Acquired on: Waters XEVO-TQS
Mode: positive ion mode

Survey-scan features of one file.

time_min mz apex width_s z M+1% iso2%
7.24 282.531 3.8e6 8 - - -
7.24 117.461 3.6e6 44 - - -
7.24 283.107 3.6e6 10 - - -
7.24 193.755 3.5e6 24 - - -
7.24 198.748 3.4e6 20 - - -
7.24 194.076 3.3e6 12 - - -
7.24 145.112 3.1e6 13 - - -
7.24 111.317 2.7e6 7 - - -
7.25 184.283 3.6e6 43 - - -
7.25 149.784 3.5e6 7 - - -
7.25 140.823 3.4e6 14 - - -
7.25 143.639 3.4e6 13 - - -
7.25 58.449 3.1e6 9 - - -
7.25 99.924 3.0e6 18 - - -
7.25 134.743 2.7e6 8 - - -
7.27 183.451 4.0e6 4 - - -
7.27 124.054 3.8e6 41 - - -
7.27 145.048 3.7e6 19 - - -
7.27 97.556 3.6e6 9 - - -
7.27 191.003 3.6e6 80 - - -
7.27 283.043 3.5e6 29 - - -
7.27 300.388 3.4e6 14 - - -
7.27 128.150 3.3e6 6 - - -
7.27 194.012 3.3e6 16 - - -
7.27 130.134 3.2e6 9 - - -
7.27 102.036 2.9e6 9 - - -
7.27 98.196 2.9e6 18 - - -
7.29 149.592 3.6e6 7 - - -
7.29 87.763 3.5e6 21 - - -
7.29 110.485 3.5e6 9 - - -
7.29 150.104 3.3e6 7 - - -
7.29 143.127 3.3e6 32 - - -
7.29 123.798 3.0e6 11 - - -
7.29 119.062 2.9e6 23 - - -
7.30 144.920 3.7e6 11 - - -
7.30 162.265 3.5e6 13 - - -
7.32 199.068 4.0e6 32 - - -
7.32 199.132 3.5e6 26 - - -
7.32 219.038 3.4e6 35 - - -
7.32 133.591 2.4e6 12 - - -
7.34 144.792 4.0e6 10 - - -
7.34 147.800 3.5e6 15 - - -
7.34 194.204 3.2e6 9 - - -
7.34 142.487 3.0e6 13 - - -
7.34 145.176 2.8e6 13 - - -
7.35 87.891 3.7e6 23 - - -
7.35 159.961 2.6e6 7 - - -
7.37 190.811 3.7e6 26 - - -
7.37 218.846 3.4e6 16 - - -
7.37 193.307 3.3e6 38 - - -
7.37 162.329 3.0e6 9 - - -
7.37 101.972 2.7e6 10 - - -
7.39 74.322 3.8e6 31 - - -
7.40 300.452 4.0e6 58 - - -
7.40 190.875 3.6e6 20 - - -
7.40 218.717 3.0e6 15 - - -
7.40 198.620 2.8e6 8 - - -
7.42 88.019 3.5e6 14 - - -
7.42 282.979 2.8e6 12 - - -
7.44 117.589 3.9e6 15 - - -
7.44 282.723 3.7e6 17 - - -
7.44 177.306 3.6e6 20 - - -
7.44 191.067 3.5e6 16 - - -
7.44 127.702 3.4e6 13 - - -
7.44 147.864 3.2e6 21 - - -
7.44 140.887 3.1e6 7 - - -
7.44 127.766 2.7e6 6 - - -
7.45 123.926 3.8e6 4 - - -
7.45 199.004 3.3e6 17 - - -
7.45 100.180 3.1e6 12 - - -
7.47 99.924 3.6e6 11 - - -
7.47 219.102 3.4e6 17 - - -
7.47 88.083 2.9e6 8 - - -
7.47 131.927 2.7e6 15 - - -
7.47 159.769 2.4e6 7 - - -
7.49 149.848 3.5e6 18 - - -
7.49 143.960 3.2e6 5 - - -
7.49 116.181 2.7e6 9 - - -
7.50 164.377 4.0e6 42 - - -
7.50 193.884 3.9e6 63 - - -
7.50 115.797 3.4e6 14 - - -
7.50 133.783 3.3e6 17 - - -
7.50 193.371 3.0e6 10 - - -
7.50 118.934 2.9e6 14 - - -
7.50 102.036 2.8e6 5 - - -
7.52 134.103 3.7e6 5 - - -
7.54 142.551 4.0e6 20 - - -
7.54 116.053 3.8e6 15 - - -
7.54 194.076 3.7e6 25 - - -
7.54 194.140 3.1e6 6 - - -
7.54 194.012 3.0e6 5 - - -
7.54 183.387 2.7e6 5 - - -
7.55 142.615 3.7e6 54 - - -
7.55 218.717 3.2e6 7 - - -
7.55 191.003 3.1e6 8 - - -
7.55 60.497 3.0e6 6 - - -
7.55 193.628 2.8e6 11 - - -
7.55 101.972 2.6e6 13 - - -
7.55 123.606 2.4e6 5 - - -
7.57 178.842 3.3e6 13 - - -
7.57 198.812 3.0e6 22 - - -
7.57 144.792 2.8e6 12 - - -
7.59 165.273 3.8e6 17 - - -
7.59 118.998 3.3e6 14 - - -
7.59 300.388 3.2e6 11 - - -
7.59 103.956 3.1e6 9 - - -
7.59 141.015 3.0e6 5 - - -
7.60 97.748 4.0e6 48 - - -
7.60 147.672 3.7e6 14 - - -
7.60 123.734 3.6e6 12 - - -
7.60 123.926 3.2e6 7 - - -
7.62 133.975 3.8e6 9 - - -
7.62 88.147 3.5e6 14 - - -
7.62 118.742 3.4e6 13 - - -
7.62 149.272 3.4e6 7 - - -
7.62 104.084 3.3e6 25 - - -
7.62 193.820 3.2e6 16 - - -
7.62 183.451 3.1e6 20 - - -
7.64 301.220 4.0e6 8 - - -
7.64 144.856 3.9e6 12 - - -
7.64 190.747 3.8e6 12 - - -
7.64 144.920 3.8e6 8 - - -
7.64 97.620 3.5e6 9 - - -
7.64 191.067 3.4e6 23 - - -
7.64 198.876 3.2e6 20 - - -
7.64 128.278 3.1e6 8 - - -
7.65 103.892 2.7e6 4 - - -
7.65 59.345 2.7e6 14 - - -
7.67 129.814 3.5e6 11 - - -
7.67 147.992 2.9e6 9 - - -
7.69 123.862 3.5e6 11 - - -
7.69 134.999 3.5e6 17 - - -
7.69 60.497 3.1e6 11 - - -
7.69 164.313 3.0e6 7 - - -
7.70 121.302 4.0e6 28 - - -
7.70 226.910 3.3e6 10 - - -
7.72 191.131 3.6e6 7 - - -
7.74 194.012 3.5e6 12 - - -
7.74 130.902 2.6e6 5 - - -
7.75 193.948 3.3e6 11 - - -
7.75 178.970 3.0e6 9 - - -
7.75 190.683 3.0e6 13 - - -
7.77 117.653 4.0e6 33 - - -
7.77 102.036 3.3e6 11 - - -
7.79 148.376 3.4e6 9 - - -
7.79 218.846 3.2e6 10 - - -
7.79 193.691 3.2e6 12 - - -
7.80 218.782 3.5e6 31 - - -
7.80 98.196 3.4e6 29 - - -
7.80 145.112 3.0e6 13 - - -
7.80 87.763 2.8e6 21 - - -
7.80 198.748 2.7e6 14 - - -
7.82 121.302 3.8e6 11 - - -
7.82 199.452 3.2e6 20 - - -
7.82 111.317 3.1e6 11 - - -
7.82 141.143 3.0e6 7 - - -
7.84 118.229 3.4e6 38 - - -
7.84 162.265 3.2e6 4 - - -
7.84 118.998 3.0e6 17 - - -
7.84 147.736 2.8e6 6 - - -
7.85 283.043 4.0e6 9 - - -
7.85 282.659 4.0e6 66 - - -
7.85 144.984 3.4e6 39 - - -
7.85 88.147 3.0e6 6 - - -
7.85 218.974 3.0e6 21 - - -
7.85 143.896 2.8e6 7 - - -
7.85 129.750 2.8e6 6 - - -
7.87 118.934 3.4e6 15 - - -
7.87 123.670 3.3e6 30 - - -
7.87 117.525 3.1e6 13 - - -
7.87 87.699 3.0e6 7 - - -
7.87 118.678 3.0e6 8 - - -
7.87 149.720 2.9e6 15 - - -
7.87 134.935 2.5e6 8 - - -
7.87 129.558 2.4e6 7 - - -
7.89 127.830 3.5e6 25 - - -
7.89 128.150 3.4e6 32 - - -
7.89 144.920 3.2e6 11 - - -
7.89 142.487 3.2e6 5 - - -
7.90 200.220 3.7e6 38 - - -
7.90 179.034 3.1e6 18 - - -
7.90 133.783 2.8e6 7 - - -
7.90 134.615 2.7e6 7 - - -
7.90 130.070 2.7e6 10 - - -
7.92 97.876 3.9e6 128 - - -
7.92 142.231 3.5e6 52 - - -
7.92 226.974 3.0e6 9 - - -
7.92 127.766 2.9e6 25 - - -
7.92 129.686 2.5e6 14 - - -
7.94 97.620 3.3e6 8 - - -
7.95 140.375 3.7e6 10 - - -
7.95 141.399 3.6e6 15 - - -
7.95 97.684 3.5e6 34 - - -
7.95 101.972 2.8e6 12 - - -
7.95 143.639 2.8e6 9 - - -
7.95 149.784 2.7e6 9 - - -
7.95 87.827 2.7e6 11 - - -
7.97 74.322 4.0e6 7 - - -
7.97 193.564 3.4e6 20 - - -
7.97 123.990 3.4e6 17 - - -
